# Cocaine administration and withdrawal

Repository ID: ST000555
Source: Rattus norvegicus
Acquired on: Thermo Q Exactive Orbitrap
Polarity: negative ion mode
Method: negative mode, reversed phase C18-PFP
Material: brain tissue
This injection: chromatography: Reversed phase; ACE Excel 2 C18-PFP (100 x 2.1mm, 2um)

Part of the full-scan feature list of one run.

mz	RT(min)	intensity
259.1	0.59	2.1e5
356.9	0.59	1.8e5
103.1	0.59	1.2e5
147.0	0.60	2.1e6
96.9	0.60	1.1e6
171.0	0.60	5.1e5
129.0	0.60	4.1e5
268.9	0.60	4.1e5
366.8	0.60	3.0e5
454.7	0.60	1.1e5
245.0	0.60	9.2e4
176.9	0.60	8.8e4
87.0	0.60	7.6e4
343.0	0.60	6.2e4
101.0	0.60	5.9e4
85.1	0.60	5.1e4
292.9	0.60	6.9e5
390.7	0.60	3.7e5
300.1	0.60	2.1e5
397.9	0.60	1.6e5
488.5	0.60	1.2e5
464.7	0.60	1.1e5
495.6	0.60	8.1e4
174.1	0.60	6.0e4
161.1	0.60	5.6e4
562.5	0.60	4.5e4
386.9	0.61	6.2e4
528.6	0.61	5.0e4
505.0	0.61	4.4e4
243.9	0.62	2.3e5
258.1	0.62	2.0e5
430.8	0.62	1.4e5
132.1	0.62	1.4e5
140.0	0.62	5.2e4
188.0	0.62	4.2e4
238.0	0.62	4.0e4
333.1	0.62	2.4e6
146.0	0.62	2.1e6
102.1	0.62	2.1e5
289.1	0.62	1.4e5
128.0	0.62	1.2e5
666.9	0.62	7.3e4
308.0	0.62	6.9e4
399.1	0.62	6.5e4
218.1	0.62	6.3e4
193.1	0.62	4.2e4
241.1	0.62	4.1e4
195.0	0.63	2.1e6
565.1	0.63	3.9e4
165.0	0.64	3.3e5
135.0	0.64	1.5e5
315.1	0.64	5.9e4
364.1	0.64	4.8e4
104.0	0.65	2.1e5
245.0	0.65	1.7e5
283.0	0.65	4.3e4
183.0	0.65	4.2e4
89.0	0.65	1.8e6
124.0	0.65	4.2e5
236.1	0.65	8.1e4
266.9	0.65	4.9e4
606.0	0.65	4.5e4
488.6	0.65	4.3e4
516.7	0.65	4.2e4
228.9	0.65	3.9e4
388.9	0.65	3.8e4
224.0	0.65	3.8e4
214.0	0.66	7.8e5
88.0	0.66	5.1e5
145.1	0.66	1.7e5
260.9	0.66	4.9e4
335.9	0.66	4.7e4
201.0	0.66	4.2e4
311.0	0.66	4.2e4
188.1	0.66	4.1e4
284.1	0.66	4.1e4
975.9	0.66	3.7e4
400.9	0.67	6.7e4
304.0	0.67	6.2e4
275.1	0.67	5.5e4
252.0	0.67	5.0e4
118.0	0.68	8.0e5
298.0	0.68	3.1e5
305.1	0.68	2.3e5
117.0	0.68	9.6e4
184.1	0.68	9.4e4
318.0	0.68	9.3e4
269.1	0.68	9.1e4
268.0	0.68	8.9e4
393.9	0.68	7.1e4
278.9	0.68	6.8e4
276.2	0.68	5.6e4
179.0	0.68	2.1e6
186.1	0.68	5.9e5
366.1	0.68	3.7e5
358.9	0.68	3.3e5
185.1	0.68	2.9e5
325.0	0.68	2.6e5
119.0	0.68	2.5e5
373.1	0.68	1.7e5
113.0	0.68	1.7e5
161.0	0.68	1.7e5
332.1	0.68	1.6e5
365.3	0.68	1.6e5
101.0	0.68	1.5e5
286.0	0.68	7.2e4
143.0	0.68	6.7e4
403.0	0.68	5.9e4
105.1	0.68	5.9e4
388.0	0.68	5.9e4
372.1	0.68	5.4e4
93.0	0.68	5.2e4
436.0	0.68	5.1e4
149.1	0.68	4.5e4
130.1	0.68	4.5e4
381.0	0.68	4.2e4
123.1	0.68	3.9e4
331.2	0.68	3.9e4
441.9	0.68	3.9e4
125.0	0.68	3.8e4
396.9	0.69	1.2e5
404.0	0.69	9.3e4
222.1	0.69	4.7e4
280.1	0.69	4.5e4
164.0	0.70	3.3e5
344.0	0.70	2.6e5
351.1	0.70	1.3e5
250.1	0.70	1.0e5
87.0	0.70	9.1e4
430.0	0.70	5.5e4
151.1	0.70	4.0e4
155.0	0.70	7.6e5
128.0	0.70	4.5e5
308.0	0.70	1.5e5
376.1	0.70	1.3e5
315.1	0.70	8.6e4
353.0	0.70	8.5e4
385.1	0.70	5.1e4
347.0	0.70	4.9e4
521.1	0.70	4.8e4
131.1	0.70	3.8e4
369.2	0.70	3.8e4
173.1	0.71	4.7e5
165.0	0.71	8.8e4
515.1	0.71	8.8e4
357.1	0.71	6.4e4
714.7	0.71	4.1e4
167.0	0.72	5.2e6
335.0	0.72	1.2e6
670.5	0.72	5.3e4
670.0	0.72	3.9e4
773.9	0.73	6.2e4
773.3	0.73	5.2e4
91.0	0.73	2.7e6
154.0	0.73	5.3e5
509.0	0.73	2.9e5
135.0	0.73	2.3e5
438.0	0.73	7.2e4
779.8	0.73	6.2e4
183.0	0.73	4.9e4
161.0	0.74	1.7e5
611.9	0.74	1.5e5
953.9	0.74	8.1e4
598.8	0.74	5.8e4
882.9	0.74	5.6e4
715.0	0.74	5.4e4
341.0	0.75	5.5e5
682.9	0.75	2.7e5
496.1	0.75	2.2e5
786.0	0.75	6.9e4
221.1	0.75	6.5e4
889.1	0.75	6.0e4
443.9	0.75	5.6e4
281.0	0.75	4.1e4
114.0	0.76	6.0e5
129.1	0.76	5.4e4
375.0	0.76	6.1e4
166.0	0.77	7.7e4
347.1	0.78	5.7e4
174.1	0.78	5.7e4
316.1	0.79	5.3e4
407.9	0.80	3.8e4
253.1	0.81	1.0e6
507.0	0.81	8.9e4
427.0	0.81	1.2e5
173.1	0.82	2.1e5
677.1	0.83	1.1e5
503.1	0.84	1.0e6
389.1	0.86	1.0e5
197.1	0.87	4.3e4
116.0	0.87	6.5e5
196.1	0.87	6.0e4
179.0	0.90	1.6e5
304.0	0.91	1.2e5
151.0	0.93	8.2e5
817.0	0.94	1.3e5
665.0	0.94	5.7e5
415.2	0.97	1.0e5
196.0	0.98	3.8e4
190.0	0.99	7.7e4
665.0	1.01	4.7e5
160.0	1.01	5.7e4
201.2	1.01	4.0e4
283.1	1.02	8.5e4
226.1	1.03	8.6e4
305.1	1.03	4.2e4
181.0	1.05	1.7e5
111.0	1.05	9.0e4
366.1	1.05	7.7e4
362.9	1.05	4.1e4
243.1	1.06	1.0e5
192.0	1.07	6.8e4
151.0	1.08	5.3e5
148.0	1.09	2.2e5
979.1	1.09	1.4e5
349.2	1.09	1.0e5
976.0	1.10	9.2e4
357.1	1.11	4.6e4
245.1	1.11	4.1e4
755.1	1.13	1.9e5
377.2	1.13	5.6e4
122.0	1.14	6.4e4
827.1	1.14	9.9e5
183.0	1.15	7.8e4
165.0	1.15	4.4e4
299.1	1.18	4.5e4
962.9	1.24	5.4e4
135.0	1.25	9.8e4
168.0	1.25	6.8e4
989.1	1.30	1.3e6
245.1	1.31	3.8e4
242.0	1.32	2.0e5
236.0	1.38	1.0e5
130.0	1.38	8.0e5
818.4	1.38	4.5e5
737.4	1.38	2.1e5
344.2	1.38	5.0e4
329.1	1.38	3.9e4
278.1	1.40	3.1e5
899.3	1.40	2.3e5
899.9	1.40	2.2e5
557.1	1.40	1.8e5
188.1	1.40	4.3e4
980.5	1.40	2.8e5
318.1	1.40	7.6e4
521.9	1.42	1.6e5
260.1	1.42	5.9e4
194.1	1.42	4.5e4
438.0	1.43	4.8e4
243.0	1.43	9.1e5
133.1	1.43	8.0e5
111.0	1.43	5.5e5
487.0	1.43	4.9e5
344.1	1.43	7.8e4
587.9	1.43	6.9e4
377.0	1.43	5.9e4
393.1	1.43	5.8e4
386.1	1.43	4.1e4
374.0	1.44	8.5e4
423.0	1.44	5.5e4
329.1	1.44	5.0e4
130.1	1.45	1.2e6
179.1	1.45	8.3e4
553.9	1.45	7.3e4
310.1	1.45	8.9e4
462.0	1.45	6.2e4
218.1	1.46	2.0e6
437.0	1.46	4.3e5
257.1	1.47	5.9e4
232.0	1.47	4.8e4
204.1	1.48	9.7e4
501.2	1.48	5.0e4
384.1	1.49	8.1e4
247.1	1.50	1.0e5
443.2	1.51	2.4e5
216.0	1.53	6.1e4
314.1	1.53	6.0e4
405.2	1.55	2.4e5
811.0	1.55	4.6e4
673.1	1.56	1.4e5
135.0	1.57	4.8e4
267.1	1.57	2.2e6
534.9	1.57	3.1e5
802.8	1.57	2.2e5
275.1	1.57	1.0e5
697.0	1.58	6.6e4
429.1	1.59	7.8e4
283.1	1.60	1.6e5
380.2	1.60	1.3e5
412.1	1.61	1.1e5
282.1	1.62	7.6e5
565.1	1.62	9.0e4
203.0	1.62	8.8e4
848.0	1.62	6.7e4
170.0	1.62	4.4e4
344.0	1.66	6.9e4
274.2	1.68	9.6e4
210.0	1.68	1.1e5
176.0	1.69	5.1e4
314.1	1.71	8.4e4
369.1	1.72	1.7e5
416.2	1.77	1.1e5
279.1	1.77	7.4e4
208.1	1.78	4.6e4
426.2	1.78	5.0e4
252.1	1.79	6.1e4
257.1	1.79	4.6e4
369.2	1.81	1.5e5
584.4	1.81	8.5e4
585.0	1.82	6.2e5
292.1	1.82	6.1e5
207.0	1.82	6.0e4
202.1	1.82	5.5e4
281.1	1.82	7.0e4
607.3	1.82	4.2e4
233.0	1.85	2.7e5
243.1	1.85	4.8e4
296.1	1.86	1.3e5
364.2	1.86	7.6e4
411.1	1.89	5.5e4
453.2	1.90	4.7e4
249.1	1.92	1.3e5
220.1	1.92	8.0e4
172.1	1.93	8.8e5
171.2	1.93	8.4e4
188.0	1.94	3.5e5
549.2	1.94	4.4e4
368.1	1.95	1.1e5
164.0	1.96	2.1e6
274.1	1.96	2.1e5
683.1	1.96	9.6e4
328.9	1.96	9.2e4
434.1	1.97	5.8e4
217.0	1.97	6.6e4
304.0	2.00	4.0e4
345.1	2.03	4.1e4
416.1	2.05	5.0e4
258.1	2.07	2.8e5
235.1	2.07	7.0e4
777.0	2.07	5.9e4
518.2	2.08	1.4e5
777.1	2.08	4.5e4
188.0	2.12	5.8e5
326.1	2.12	3.3e5
514.9	2.12	1.6e5
144.0	2.12	1.2e5
165.1	2.12	8.4e4
653.0	2.12	7.3e4
682.9	2.15	8.4e4
712.9	2.16	6.1e5
356.2	2.17	1.4e6
564.9	2.17	4.6e5
721.9	2.17	2.2e5
564.1	2.17	1.4e5
712.2	2.17	8.4e4
395.2	2.17	6.7e4
751.9	2.17	5.1e4
208.1	2.17	3.1e6
417.1	2.17	6.9e5
365.1	2.17	5.9e5
573.9	2.17	2.7e5
416.3	2.17	2.5e5
648.4	2.17	9.4e4
731.2	2.17	4.2e4
207.2	2.18	2.9e5
573.2	2.18	7.7e4
560.9	2.18	7.3e4
569.9	2.18	6.2e4
439.3	2.18	6.0e4
204.1	2.19	8.2e5
412.1	2.19	2.5e5
413.0	2.19	1.4e5
272.2	2.19	9.1e4
549.2	2.19	8.7e4
568.9	2.19	6.7e4
644.4	2.19	4.4e4
638.3	2.19	4.2e4
551.2	2.19	4.2e4
203.1	2.20	3.0e6
407.0	2.20	9.2e5
544.1	2.20	2.5e5
429.2	2.20	9.9e4
427.2	2.20	6.0e4
839.2	2.20	5.7e4
633.3	2.21	1.3e5
178.1	2.21	4.5e4
241.2	2.21	1.3e5
222.1	2.21	7.4e4
260.1	2.21	4.7e4
356.1	2.24	1.3e5
249.1	2.28	2.3e5
499.0	2.28	5.1e4
176.0	2.29	4.3e4
423.2	2.30	5.4e4
194.0	2.31	2.8e5
389.1	2.39	4.5e4
269.1	2.42	5.8e4
224.0	2.46	5.1e4
231.1	2.46	4.5e4
192.1	2.46	4.1e4
